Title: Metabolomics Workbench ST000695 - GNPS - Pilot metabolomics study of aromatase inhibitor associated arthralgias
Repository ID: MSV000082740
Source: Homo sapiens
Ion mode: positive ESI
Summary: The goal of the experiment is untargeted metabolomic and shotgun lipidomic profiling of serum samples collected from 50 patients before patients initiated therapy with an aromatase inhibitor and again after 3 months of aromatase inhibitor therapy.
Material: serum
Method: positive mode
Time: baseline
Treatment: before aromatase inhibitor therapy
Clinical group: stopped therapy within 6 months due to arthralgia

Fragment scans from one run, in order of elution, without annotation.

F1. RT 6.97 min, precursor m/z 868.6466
strong (>30%): 810.5997
medium (5-30%): 184.0729 868.6489

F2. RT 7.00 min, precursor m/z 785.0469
strong (>30%): 184.0733
medium (5-30%): 185.0762
weak (<5%): 86.0981 125.0003 760.5843 761.5865 766.6364 782.5728

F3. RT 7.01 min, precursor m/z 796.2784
strong (>30%): 786.6009 787.6035 788.6071
medium (5-30%): 184.0735
weak (<5%): 185.0763 789.6080

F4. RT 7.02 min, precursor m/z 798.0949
strong (>30%): 184.0733 786.5986 787.6022
medium (5-30%): 185.0764 625.5164 626.5179 749.5067 750.5113 788.6057 789.6035 798.0925
weak (<5%): 502.3272 603.5345 790.6104

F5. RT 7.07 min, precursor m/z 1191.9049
strong (>30%): 786.5993 787.6026 810.5975
medium (5-30%): 184.0737 788.6067 808.5793 809.5873 811.6006
weak (<5%): 760.5825 774.6014 775.6060 776.6057 789.6014 812.6122

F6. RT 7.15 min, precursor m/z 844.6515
strong (>30%): 786.6026
medium (5-30%): 184.0741 844.6526

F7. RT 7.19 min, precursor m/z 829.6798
strong (>30%): 829.6727
medium (5-30%): 184.0723 771.6119 812.6141
weak (<5%): 185.0761 186.0755 463.3265 769.5939 811.6618 813.6078 824.5648

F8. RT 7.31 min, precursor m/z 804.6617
strong (>30%): 746.6042 804.6499
medium (5-30%): 184.0732
weak (<5%): 621.4871 663.5727

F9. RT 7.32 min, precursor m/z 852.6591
strong (>30%): 794.6053
medium (5-30%): 184.0737 852.6542
weak (<5%): 792.5117

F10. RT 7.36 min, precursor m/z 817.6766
strong (>30%): 184.0735 759.6358 817.6718
weak (<5%): 185.0791 186.0785 465.3477 638.6035 655.6053 741.6269 757.1461 758.5219 758.6049 799.6492

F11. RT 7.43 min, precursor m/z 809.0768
strong (>30%): 184.0729 788.6112
medium (5-30%): 625.5709 749.5645 789.6211
weak (<5%): 185.0796 493.3883 624.5557 626.5337 748.5809 750.5803 762.5977 787.5810 790.6416

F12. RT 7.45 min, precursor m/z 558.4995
strong (>30%): 523.4694
medium (5-30%): 285.2423 313.2740
weak (<5%): 239.2352 341.2992 541.4000 541.4800

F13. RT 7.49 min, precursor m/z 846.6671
strong (>30%): 788.6158
medium (5-30%): 184.0738 846.6654

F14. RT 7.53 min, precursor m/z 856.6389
strong (>30%): 856.6404
medium (5-30%): 184.0733 798.6301
weak (<5%): 796.6312 797.6226

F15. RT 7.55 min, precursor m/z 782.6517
strong (>30%): 184.0729 602.5867 764.6373
medium (5-30%): 262.2530 264.2682 509.3850 584.5738 620.5980 641.5765 723.5082 747.6138
weak (<5%): 253.1431 599.4951

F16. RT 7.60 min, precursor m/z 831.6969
strong (>30%): 184.0735 773.6516 831.6932
weak (<5%): 755.6464

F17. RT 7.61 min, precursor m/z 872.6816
strong (>30%): 814.6307
medium (5-30%): 184.0733 872.6703

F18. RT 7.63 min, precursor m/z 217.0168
strong (>30%): 217.0184
medium (5-30%): 155.0702 173.0815 175.9847
weak (<5%): 55.0579 83.0496 98.9750 111.0443 115.9640 127.0759 133.9747 158.0124 173.0981 199.0954

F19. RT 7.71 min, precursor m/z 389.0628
strong (>30%): 195.0367
medium (5-30%): 116.9682 371.0559 389.0662
weak (<5%): 134.9786 152.9898 372.2232

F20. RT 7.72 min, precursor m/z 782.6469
strong (>30%): 184.0733 483.3654 509.3849 577.5193 747.6102 782.6427
medium (5-30%): 227.1283 390.3079 391.3103 491.3736 641.5765 723.4948 765.6392
weak (<5%): 389.3039

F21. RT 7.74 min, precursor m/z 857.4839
strong (>30%): 799.6656 857.4809
medium (5-30%): 184.0729 195.0357
weak (<5%): 116.9679

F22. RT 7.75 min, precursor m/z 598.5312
strong (>30%): 563.5070
medium (5-30%): 299.2576 313.2756 325.2681 325.2802 339.2895 581.5156
weak (<5%): 121.0971 311.2660 327.2901 581.4464

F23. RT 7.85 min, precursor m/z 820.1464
strong (>30%): 820.1508
medium (5-30%): 184.0733 762.5992
weak (<5%): 586.5957 604.6033 612.6095 613.6058 631.6170 761.5656 761.5964 762.5631 787.6602 790.6071 813.6714

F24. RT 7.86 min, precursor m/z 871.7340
strong (>30%): 813.6818
medium (5-30%): 184.0735 871.7349
weak (<5%): 813.6080

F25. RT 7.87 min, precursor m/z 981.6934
strong (>30%): 787.6663
medium (5-30%): 184.0736 981.6901
weak (<5%): 787.6003

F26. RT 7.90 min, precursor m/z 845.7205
strong (>30%): 787.6664
medium (5-30%): 184.0736 845.7168
weak (<5%): 787.5884

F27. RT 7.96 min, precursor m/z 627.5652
strong (>30%): 627.5560
medium (5-30%): 59.0637 354.2600 551.4938 592.5372
weak (<5%): 153.9134 237.0849

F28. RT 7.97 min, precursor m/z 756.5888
strong (>30%): 337.2751 756.5844
medium (5-30%): 420.3213 615.5717
weak (<5%): 184.0734 245.2336 322.3421 335.3329 339.2880 365.3090 460.2776 551.4976 738.5775 754.1932

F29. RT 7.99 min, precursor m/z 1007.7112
strong (>30%): 813.6808
medium (5-30%): 184.0732 1007.7023

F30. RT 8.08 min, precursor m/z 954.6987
strong (>30%): 760.5863
medium (5-30%): 184.0730 617.5096 759.5758
weak (<5%): 59.0644 575.5075 601.5217 637.4573 824.6480 872.6542 901.8079 919.7114 919.8312 937.7000

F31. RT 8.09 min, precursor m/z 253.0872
strong (>30%): 59.0636 116.9682 195.0366
medium (5-30%): 253.0906
weak (<5%): 88.9374 114.9508 134.9783 152.9920

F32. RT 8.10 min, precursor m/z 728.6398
strong (>30%): 313.2745 455.3707 551.5044 693.5931 728.6334
medium (5-30%): 239.2414 437.3562 670.4969 711.6053
weak (<5%): 337.2725 613.5515 669.5287 692.5361 711.5433

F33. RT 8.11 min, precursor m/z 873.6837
strong (>30%): 815.6924
medium (5-30%): 184.0734 253.0903 814.5902
weak (<5%): 185.0773 195.0370 690.5886 814.6313 814.6780 814.7104 825.6733 843.6296 843.6660 855.7079

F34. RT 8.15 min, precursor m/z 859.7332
strong (>30%): 801.6813
medium (5-30%): 184.0733 859.7292
weak (<5%): 783.6639

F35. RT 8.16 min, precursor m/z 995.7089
strong (>30%): 801.6815
medium (5-30%): 184.0730 995.7104

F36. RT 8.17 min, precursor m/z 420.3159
strong (>30%): 185.0830 403.2342 420.3167
medium (5-30%): 59.0658 129.0173 139.0012 171.1390 273.0948 297.0010 313.0033 325.0395 329.1571 329.1811 411.3165

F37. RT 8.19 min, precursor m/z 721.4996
strong (>30%): 721.5026
medium (5-30%): 59.0621 580.5336 580.5568
weak (<5%): 100.1151 184.0706

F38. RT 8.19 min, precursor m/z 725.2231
strong (>30%): 621.0247 643.5151
medium (5-30%): 59.0639 195.0353 427.0227 603.0101 666.4728

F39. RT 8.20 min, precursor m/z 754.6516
strong (>30%): 455.3730 481.3879 577.5159 719.6140 737.6267 754.6475
medium (5-30%): 313.2728 339.2885
weak (<5%): 199.1385 239.2359 407.3343 407.3608 483.3868 613.5610

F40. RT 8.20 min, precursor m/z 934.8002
strong (>30%): 876.6756 881.7512
medium (5-30%): 599.4976 934.7970
weak (<5%): 184.0736 601.5236 603.5311 615.4952 617.5062 619.5135 899.6979 899.7565 899.7914 917.5952

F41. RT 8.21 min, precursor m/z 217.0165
strong (>30%): 217.0199
medium (5-30%): 111.0442 155.0724 173.0805 175.9888
weak (<5%): 55.0575 83.0494 98.9760 115.9654 133.9747 157.0230 158.0159 176.0347 199.0946

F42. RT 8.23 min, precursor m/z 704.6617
strong (>30%): 704.6622
medium (5-30%): 59.0636 184.0733
weak (<5%): 185.0702 195.0371 262.2520 311.2990 326.2366 369.3575 429.7810 452.9686 628.6069 651.4592 702.3286

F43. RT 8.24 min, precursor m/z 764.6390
strong (>30%): 764.6348
medium (5-30%): 465.3691 491.3809 578.5203 579.5322
weak (<5%): 184.0730 185.0771 467.3748 490.3886 575.5040 577.5159 640.6016 729.6307 747.5844

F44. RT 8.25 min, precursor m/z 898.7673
strong (>30%): 467.3748 551.4998 898.7596
medium (5-30%): 507.4054 589.4797 607.4869 715.5967 721.5980 723.6165 838.6564 838.6942 839.5905 845.7275 863.7275

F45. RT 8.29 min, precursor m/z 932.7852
strong (>30%): 615.4997 617.5136 897.7492 932.7733
medium (5-30%): 601.5187
weak (<5%): 279.2303 339.2892 353.2711 872.5999 872.6257 874.6584 879.7568 915.6390 915.7628

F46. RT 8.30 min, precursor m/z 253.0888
strong (>30%): 59.0633 116.9683 195.0365
medium (5-30%): 134.9783 253.0885
weak (<5%): 88.9369 92.9328 114.9523 152.9878

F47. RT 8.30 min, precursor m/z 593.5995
strong (>30%): 310.3083 593.5944
medium (5-30%): 195.0384 309.3237 327.3375
weak (<5%): 59.0654 372.1693 427.3341 513.4133 535.3518

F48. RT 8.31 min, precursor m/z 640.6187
strong (>30%): 605.5378 622.6094 640.6207
medium (5-30%): 340.2910 341.2945 367.2863
weak (<5%): 236.2335 264.2718 282.2810 300.2871 339.2912 371.0426 389.0548 604.5915

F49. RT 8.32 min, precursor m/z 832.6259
strong (>30%): 184.0730 385.2729 774.6256 774.6494 827.6925 832.6246
medium (5-30%): 649.5065 654.6057 691.5959 773.5306 774.5770 797.6315 815.7027 827.7309

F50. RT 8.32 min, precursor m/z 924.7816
strong (>30%): 577.5168 924.7797
medium (5-30%): 467.3727 493.3850 507.4025 533.4184 589.4813 615.4921 633.4988 747.6086 749.6246 865.6091 871.7357 889.7378

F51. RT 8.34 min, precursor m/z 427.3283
strong (>30%): 427.3264
medium (5-30%): 162.9478 264.2715 308.2126 410.2867 418.3231 418.8221
weak (<5%): 101.0602 102.0642 118.9174 180.9613 184.0745 233.0073 240.0294

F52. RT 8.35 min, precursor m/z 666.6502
strong (>30%): 369.3375 631.5683 648.6315
medium (5-30%): 311.2913 337.2719 337.2964 649.5634
weak (<5%): 59.0625 251.2603 282.2806 318.2989 367.2849 369.2877 649.3157

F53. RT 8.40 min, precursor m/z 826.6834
strong (>30%): 815.6973
medium (5-30%): 184.0731 654.6155 778.6066 816.6987
weak (<5%): 632.6400 655.6092 767.6015 768.5893 779.6035

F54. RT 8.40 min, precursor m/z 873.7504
strong (>30%): 815.6995
medium (5-30%): 184.0736 873.7512

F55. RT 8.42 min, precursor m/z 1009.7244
strong (>30%): 815.7000
medium (5-30%): 184.0734 1009.7283

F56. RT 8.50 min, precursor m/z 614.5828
strong (>30%): 579.5343
medium (5-30%): 313.2737 341.3053
weak (<5%): 327.2896 597.5443

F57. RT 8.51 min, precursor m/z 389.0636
strong (>30%): 195.0370
medium (5-30%): 116.9684 371.0562 389.0682
weak (<5%): 134.9789 152.9895 329.0065

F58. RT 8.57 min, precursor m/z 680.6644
strong (>30%): 680.6655
medium (5-30%): 59.0631 383.3144 407.3141 495.2691 551.3319 575.5028 607.3940 663.4522
weak (<5%): 381.2985 547.4692 604.5959 622.6177 662.6376

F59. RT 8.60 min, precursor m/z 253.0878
strong (>30%): 59.0632 116.9683 195.0359
medium (5-30%): 134.9794 253.0882
weak (<5%): 88.9375 114.9536 152.9878

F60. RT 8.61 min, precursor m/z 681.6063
strong (>30%): 608.3934 664.4584
medium (5-30%): 59.0629 384.3144 407.3158 408.3183 496.2682 552.3207 552.3406 575.4997 576.5048 618.6171 646.5623 664.5587

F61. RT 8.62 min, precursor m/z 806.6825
strong (>30%): 184.0719 507.3980 746.5943 806.6847
medium (5-30%): 505.3987 509.4132 533.4215 603.5445 623.5038 747.4807 747.5081 760.5727 789.6325 789.6801

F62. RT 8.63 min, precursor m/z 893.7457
strong (>30%): 184.0743 620.4802 858.6917 875.7313
medium (5-30%): 560.3965 602.4312 710.5951 710.6384 808.5483 833.5681 835.6353 838.6959 857.6646 876.6940

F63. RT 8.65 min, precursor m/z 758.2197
strong (>30%): 758.2203
medium (5-30%): 184.0728 281.0511 341.0184 355.0725 415.0382 429.0902 503.1064
weak (<5%): 147.0674 221.0821 299.0609 326.9653 359.0316 755.8143

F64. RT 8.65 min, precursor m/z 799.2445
strong (>30%): 217.0169 411.0461 799.2492
medium (5-30%): 59.0635 605.0766
weak (<5%): 184.0737 393.0395 587.0355 587.0635 782.5572

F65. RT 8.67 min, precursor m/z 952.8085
strong (>30%): 952.7963
medium (5-30%): 493.3887 495.4085 605.5506 615.5066 758.5679 899.7653
weak (<5%): 533.4208 617.5096 633.5093 777.6637 817.6830 894.6852 917.7585

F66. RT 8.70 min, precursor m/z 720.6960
strong (>30%): 720.6946
medium (5-30%): 59.0635 579.5308
weak (<5%): 184.0737 264.2757 296.3037 327.2934 644.6224 644.6590 685.4598 690.6143 703.4618 703.5329 718.3745

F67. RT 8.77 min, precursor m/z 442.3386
strong (>30%): 425.3102 442.3326
medium (5-30%): 59.0521 117.0893 175.1351 233.1775 291.2185 384.3087
weak (<5%): 57.0398 233.1624

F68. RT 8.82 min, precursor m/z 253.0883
strong (>30%): 59.0633 116.9683 195.0364
medium (5-30%): 134.9789 253.0894
weak (<5%): 88.9383 114.9521 152.9892

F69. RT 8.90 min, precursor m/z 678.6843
strong (>30%): 678.6791
medium (5-30%): 59.0613 264.2651 643.4400 660.6549
weak (<5%): 59.0740 266.2773 278.2793 282.2688 292.2974 293.3069 454.2194 643.5552 660.6262

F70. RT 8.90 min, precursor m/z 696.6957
strong (>30%): 696.6977
medium (5-30%): 59.0622 369.3524 581.5377 633.6394
weak (<5%): 264.2654 265.2756 293.2125 311.2248 638.6469 651.6339 651.6573 679.4124 679.5641

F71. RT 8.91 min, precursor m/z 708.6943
strong (>30%): 708.6971
medium (5-30%): 59.0633 411.3475 491.4086 519.4401
weak (<5%): 409.3364 437.3648 463.3760 465.3916 521.4539 547.4730 575.5019 632.6323 690.6841

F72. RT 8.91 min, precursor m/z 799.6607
strong (>30%): 184.0735 411.0455 500.3579 526.3726 577.5193
medium (5-30%): 217.0181 381.3030 412.0518 424.3507 455.3732 498.3692 605.0779 739.5599 782.6102

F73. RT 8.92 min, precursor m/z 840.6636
strong (>30%): 840.6700
medium (5-30%): 227.1274 483.3636 511.3921 567.4568 635.5969 805.6909
weak (<5%): 59.0620 184.0733 539.4208 539.4398 782.5560 782.5790 822.7177

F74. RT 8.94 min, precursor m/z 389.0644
strong (>30%): 195.0359
medium (5-30%): 116.9679 371.0545 389.0665
weak (<5%): 134.9781 152.9897 329.0089

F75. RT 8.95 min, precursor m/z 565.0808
strong (>30%): 371.0544
medium (5-30%): 195.0341 310.9962 329.0067 565.0849
weak (<5%): 116.9695 159.0166 237.0885 268.9473 353.0371

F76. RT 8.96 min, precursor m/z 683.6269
strong (>30%): 384.3219 386.3447 409.3304 410.3323 578.5218 665.6468
medium (5-30%): 368.3438 383.3147 385.3499 412.3515 438.3593 466.4014 577.4998 638.6498

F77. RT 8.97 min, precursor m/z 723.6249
strong (>30%): 706.5009 723.6221
medium (5-30%): 59.0629 74.0971 580.3387 580.3681 632.6417
weak (<5%): 369.3475 632.6194

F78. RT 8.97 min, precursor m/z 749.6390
strong (>30%): 632.6309 650.6364 749.6293
medium (5-30%): 59.0626 264.2672 432.3550 433.3570 614.6269
weak (<5%): 282.2764 282.2868 433.3406 450.3523 451.3596 602.6254

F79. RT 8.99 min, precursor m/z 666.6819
strong (>30%): 666.6861
medium (5-30%): 59.0628 369.3572 648.6193 648.6643
weak (<5%): 281.2523 298.3086 311.3001 313.2745 631.4127 631.5449 631.5660 649.5838 649.6431

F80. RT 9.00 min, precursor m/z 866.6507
strong (>30%): 672.6262 866.6614
medium (5-30%): 217.0180 509.3840
weak (<5%): 184.0726 227.1283 491.3759 567.4641 661.6069 661.6386 670.4636 808.5713 831.7036 831.7286

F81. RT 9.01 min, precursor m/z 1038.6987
strong (>30%): 195.0360 371.0547 389.0640
medium (5-30%): 310.3119 844.6537 844.6906 1021.8351 1038.6921
weak (<5%): 283.2791 311.3070 328.9947 614.5441 701.5557 985.7465

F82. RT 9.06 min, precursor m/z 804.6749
strong (>30%): 804.6776
medium (5-30%): 184.0731 545.4557 573.4865 575.5024 601.5170 621.4843
weak (<5%): 493.4218 517.4252 519.4399 547.4698 745.4783 763.3942 787.6408

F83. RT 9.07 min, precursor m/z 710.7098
strong (>30%): 710.7090
medium (5-30%): 59.0632 647.6503
weak (<5%): 278.2870 279.2884 550.4967 617.6444 629.6301 634.6484 646.6617 652.6568 665.6627 675.5919 708.4747

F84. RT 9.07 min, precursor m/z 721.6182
strong (>30%): 721.6144
medium (5-30%): 59.0627 290.2872 337.2757 369.3791 397.2706 451.2147 538.4926 580.5372 640.6249 653.6575 658.6317 686.5978 704.5990

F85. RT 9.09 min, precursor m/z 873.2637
strong (>30%): 873.2654
medium (5-30%): 59.0643 184.0743 195.0378 815.6683
weak (<5%): 185.0770 552.4197 573.4486 574.5026 815.7033 856.5584 856.7534

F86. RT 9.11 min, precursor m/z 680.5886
strong (>30%): 369.3498 607.3882 645.5594 663.4512
medium (5-30%): 59.0626 367.3343 439.1976 495.2638 551.3251 634.6583 663.5721 680.5953
weak (<5%): 367.3531 662.6725

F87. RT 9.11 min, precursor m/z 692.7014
strong (>30%): 692.7031
medium (5-30%): 59.0627 369.3517 657.5839 674.6447
weak (<5%): 233.1938 339.2946 347.1772 393.3342 460.3049 498.2696 595.2321 675.5787 675.6520

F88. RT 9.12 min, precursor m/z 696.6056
strong (>30%): 369.3544 678.6666 696.6095
medium (5-30%): 264.2710 395.3226 397.3282 423.3498 425.3674 437.3538 451.3795 581.5408 660.6477 661.6071 679.5720

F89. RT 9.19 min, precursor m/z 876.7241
strong (>30%): 603.4585 859.7018 876.7158
medium (5-30%): 193.1225 291.1958 551.5037 841.7186
weak (<5%): 184.0739 195.0362 431.3875 577.5123 601.5160 603.5312 721.6052

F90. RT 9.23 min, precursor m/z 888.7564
strong (>30%): 888.7479
medium (5-30%): 195.0366 575.4998 577.5091 589.4784 591.4957 601.5164 614.4908 615.4839 853.7275 871.7278
weak (<5%): 277.2110 590.4807 593.5090

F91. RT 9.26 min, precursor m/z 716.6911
strong (>30%): 716.6894
medium (5-30%): 59.0631
